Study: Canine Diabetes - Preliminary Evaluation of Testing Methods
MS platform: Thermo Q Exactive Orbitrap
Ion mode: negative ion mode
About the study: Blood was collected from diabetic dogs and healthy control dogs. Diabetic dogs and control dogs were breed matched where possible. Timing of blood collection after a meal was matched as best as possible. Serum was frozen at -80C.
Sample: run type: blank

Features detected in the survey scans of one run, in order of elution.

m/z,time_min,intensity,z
114.9363,7.32,3.6e4,-
138.8601,7.32,1.9e4,-
109.0406,7.32,8.6e4,1
164.0465,7.32,4.4e4,-
126.0309,7.32,4.4e4,-
182.0569,7.32,3.0e4,-
150.0308,7.33,2.8e4,-
168.8361,7.33,2.0e4,-
230.9557,7.34,3.3e4,-
125.0356,7.36,1.3e5,-
122.0361,7.37,1.2e5,-
124.0277,7.37,2.9e4,-
75.0082,7.37,1.1e5,-
91.0295,7.38,2.7e4,-
92.9276,7.39,6.1e4,-
124.0516,7.40,5.0e4,-
90.9802,7.40,3.4e4,-
95.0247,7.40,4.8e4,-
130.0411,7.40,2.6e4,-
134.0360,7.42,4.1e4,-
91.0295,7.42,2.4e4,-
179.0573,7.42,2.1e4,-
140.0465,7.43,5.4e4,-
149.0467,7.44,1.9e4,-
92.9275,7.45,5.1e4,-
148.0516,7.46,4.0e4,-
164.9569,7.47,8.2e4,-
136.0516,7.49,6.8e4,-
94.9804,7.49,2.5e4,-
92.0249,7.51,1.2e5,-
163.0625,7.51,2.9e4,-
94.9247,7.51,4.5e4,-
154.9742,7.52,4.8e4,-
88.9661,7.53,2.0e4,-
92.9744,7.53,3.8e4,-
92.9276,7.54,6.5e4,-
96.0087,7.54,4.9e4,-
94.9247,7.54,4.8e4,-
97.0404,7.57,4.0e4,-
91.0290,7.58,2.0e4,-
92.9276,7.62,6.1e4,-
154.9282,7.62,2.7e4,-
92.0249,7.63,1.0e5,-
96.0087,7.63,4.1e4,-
91.0295,7.63,2.3e4,-
92.0249,7.65,9.7e4,-
92.9276,7.65,6.2e4,-
92.9745,7.66,3.5e4,-
94.9247,7.68,3.7e4,-
96.0087,7.69,4.5e4,-
92.9276,7.71,6.1e4,-
94.9247,7.72,4.2e4,-
90.9800,7.74,3.5e4,-
92.9276,7.76,6.6e4,-
72.9925,7.79,8.7e4,-
91.0296,7.79,2.4e4,-
131.0714,7.80,4.1e4,-
94.9247,7.81,4.2e4,-
91.0261,7.84,3.6e4,-
201.0769,7.84,2.0e4,-
107.0361,7.85,2.7e4,-
159.0663,7.85,1.2e5,1
92.9276,7.86,6.5e4,-
94.9247,7.86,4.8e4,-
137.0243,7.92,2.0e4,-
92.0249,7.95,1.0e5,-
72.9925,7.95,7.2e4,-
359.0983,7.97,2.3e4,-
95.0247,7.98,3.2e4,-
92.9745,7.99,3.7e4,-
92.9276,7.99,6.2e4,-
94.9247,7.99,4.5e4,-
72.9925,8.01,6.5e4,-
89.9910,8.03,5.3e4,-
95.0248,8.04,3.3e4,-
92.9276,8.05,6.3e4,-
92.9275,8.08,6.0e4,-
92.0249,8.09,1.0e5,-
98.0244,8.09,8.9e4,-
92.9275,8.10,6.3e4,-
93.0074,8.11,9.8e4,-
89.9910,8.11,4.7e4,-
203.0925,8.11,2.0e4,-
92.9745,8.12,3.4e4,-
92.9276,8.17,7.1e4,-
145.0869,8.18,4.1e4,1
91.0294,8.21,2.0e4,-
72.9925,8.22,5.1e4,-
95.0247,8.22,3.0e4,-
186.1134,8.23,6.9e4,1
72.9925,8.24,4.3e4,-
92.9275,8.25,6.9e4,-
320.8861,8.27,4.4e4,-
92.9275,8.28,6.9e4,-
90.9802,8.29,3.7e4,-
93.0074,8.30,8.6e4,-
130.9656,8.30,1.9e4,-
98.0244,8.30,6.3e4,-
98.0244,8.32,6.4e4,-
94.9247,8.32,4.5e4,-
